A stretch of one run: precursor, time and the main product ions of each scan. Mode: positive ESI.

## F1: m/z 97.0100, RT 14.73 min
mz	80.9995	85.0071	87.0042	88.0055	88.9514	90.9460	93.0018	95.0152
rel_int	35.4	64.6	100.0	89.4	23.0	23.9	39.8	32.7

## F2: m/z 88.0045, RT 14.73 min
mz	78.9973	85.0093	86.0069	88.0041
rel_int	80.6	70.2	35.8	100.0

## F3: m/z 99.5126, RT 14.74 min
mz	77.9979	78.9987	79.9974	83.9981	87.0043	88.0041	89.0021	93.0028	96.0091	97.0100	98.0080
rel_int	3.2	15.0	3.9	6.4	22.7	72.3	14.9	2.5	27.0	100.0	43.7

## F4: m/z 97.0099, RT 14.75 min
mz	77.9991	79.0273	85.0066	85.0207	86.0063	87.0036	87.0366	88.0046	90.9489	94.0109	95.0126	97.0100
rel_int	76.7	14.8	31.5	14.4	48.5	100.0	5.2	35.2	14.4	11.5	23.3	33.0

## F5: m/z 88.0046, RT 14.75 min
mz	77.9993	80.9271	86.0060	86.0225	88.0051
rel_int	38.6	38.6	100.0	71.9	61.4

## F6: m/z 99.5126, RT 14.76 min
mz	77.9996	78.9987	79.0194	79.9989	83.9981	85.0234	87.0046	88.0047	89.0019	96.0098	97.0099	97.1016	98.0070
rel_int	15.1	14.2	3.6	4.4	2.3	6.8	84.9	56.4	19.1	59.0	100.0	2.3	22.8

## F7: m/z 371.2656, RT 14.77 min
mz	118.9221	124.0876	131.9301	135.9252	136.9310	154.9413	162.9454	180.9568	184.0771	198.9689	202.1065	222.0143	247.1670	258.0328	264.2719	355.8179	362.2482	371.2649
rel_int	9.2	19.3	8.6	7.5	7.0	10.1	15.3	12.9	9.5	9.6	10.0	9.5	8.0	8.9	13.8	8.4	9.6	100.0

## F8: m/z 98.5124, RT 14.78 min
mz	77.9992	78.9996	82.9969	86.0065	87.0044	88.0042	88.0238	96.0094	97.0098
rel_int	17.3	3.5	3.7	2.5	100.0	13.3	2.9	64.7	21.1

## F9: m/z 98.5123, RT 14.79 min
mz	77.9992	78.9992	82.9969	86.0072	87.0043	88.0051	95.0123	96.0098	97.0102
rel_int	17.3	2.2	4.8	4.2	100.0	8.0	3.2	87.5	14.1

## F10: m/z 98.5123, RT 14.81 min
mz	77.9988	82.9968	86.0067	87.0043	88.0047	88.0238	95.0126	96.0098	97.0099
rel_int	15.2	2.9	2.8	100.0	3.9	3.6	2.2	67.0	9.1

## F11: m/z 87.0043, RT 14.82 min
mz	76.9997	85.0085	87.0045
rel_int	24.9	9.4	100.0

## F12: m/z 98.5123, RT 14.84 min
mz	77.9991	82.9968	86.0073	87.0044	88.0051	95.0119	96.0097	97.0097
rel_int	15.8	3.6	4.1	100.0	4.3	2.5	82.0	6.1

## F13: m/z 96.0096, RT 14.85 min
mz	81.9360	83.0005	86.0071	87.0039	96.0086
rel_int	9.6	11.1	100.0	48.5	39.2

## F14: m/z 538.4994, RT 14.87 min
mz	131.0825	215.7866	248.9000	266.9126	365.8038	396.8651	404.4857	446.9800	448.7404	458.1236	470.9885	473.2943	476.1070	491.1264	494.1116	498.4840	507.4985	507.9924
rel_int	10.0	9.0	11.5	11.5	9.2	12.1	10.2	9.6	9.4	9.0	10.8	11.2	9.6	9.0	12.5	36.3	100.0	16.9

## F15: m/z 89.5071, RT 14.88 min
mz	77.9990	82.9968	86.0084	87.0043	88.0033
rel_int	10.4	2.4	3.7	100.0	2.3

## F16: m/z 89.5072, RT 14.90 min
mz	77.9992	79.0180	82.9970	86.0069	87.0043	88.0066
rel_int	13.2	2.5	5.9	4.8	100.0	2.0

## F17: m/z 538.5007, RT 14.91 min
mz	95.0110	177.9825	214.9221	215.7935	302.8160	307.8273	343.8122	389.9582	409.1355	451.4947	472.6692	475.6888	498.4944	507.5000	507.9933	516.4955	519.2369	519.9845
rel_int	13.1	12.2	12.2	14.5	13.6	14.0	12.5	12.5	13.1	20.2	14.5	17.2	88.1	100.0	23.1	16.6	18.7	17.2

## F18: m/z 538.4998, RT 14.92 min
mz	149.0446	165.9458	196.0940	247.9326	302.8192	320.8286	377.7635	441.8031	466.7759	475.7672	477.8117	489.3418	498.4930	498.9969	507.4973	508.0052	511.4622	516.4958
rel_int	11.8	11.0	10.5	17.1	11.0	19.0	11.2	15.0	11.8	10.3	11.4	12.0	69.6	20.0	100.0	23.4	11.2	17.3

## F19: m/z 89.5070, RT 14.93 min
mz	77.9991	79.0186	81.9367	82.9974	86.0057	87.0044	88.0047
rel_int	17.7	5.8	3.6	5.4	5.9	100.0	2.2

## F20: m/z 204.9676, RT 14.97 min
mz	84.9603	116.9775	118.9415	125.9871	128.9502	135.9454	141.9577	142.9820	144.9918	145.9303	146.9602	159.9663	163.0035	163.9389	175.9747	181.9525	186.9511	192.0138
rel_int	100.0	34.8	20.0	24.4	40.3	31.2	53.0	23.6	14.0	75.8	15.1	25.7	34.0	51.7	17.9	38.5	17.1	13.8

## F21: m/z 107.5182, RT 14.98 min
mz	77.9998	81.9375	86.0061	87.0044	88.9323	89.9402	90.9030	90.9476	95.0127	96.0100	97.0092	97.9327	99.9488	105.9327
rel_int	28.0	6.7	9.2	100.0	6.9	2.9	2.8	4.1	2.1	46.1	2.1	2.7	5.9	6.3

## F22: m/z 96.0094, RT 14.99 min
mz	77.9995	81.9384	82.9974	86.0070	87.0042	90.9494	94.0656	96.0101
rel_int	18.2	3.7	5.2	15.4	100.0	4.8	2.5	43.7

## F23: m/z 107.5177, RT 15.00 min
mz	77.0016	77.9988	81.9372	82.9964	86.0072	87.0046	88.0062	88.9326	89.9396	90.9483	95.0125	96.0099	97.0116	99.0146	99.9486	105.0143
rel_int	3.8	16.1	4.7	3.4	4.9	100.0	2.5	5.6	2.4	3.6	6.0	30.7	2.0	2.2	3.9	3.5

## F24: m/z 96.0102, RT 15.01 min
mz	75.9440	77.9987	81.9366	82.9959	86.0060	87.0043	90.9494	96.0097
rel_int	2.0	26.6	2.6	5.6	16.0	100.0	3.2	42.3

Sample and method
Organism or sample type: Homo sapiens
MS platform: maXis 4G
Preparation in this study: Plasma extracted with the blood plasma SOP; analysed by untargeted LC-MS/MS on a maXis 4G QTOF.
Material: blood plasma
Clinical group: healthy
Project: Nobel twin study blood plasma
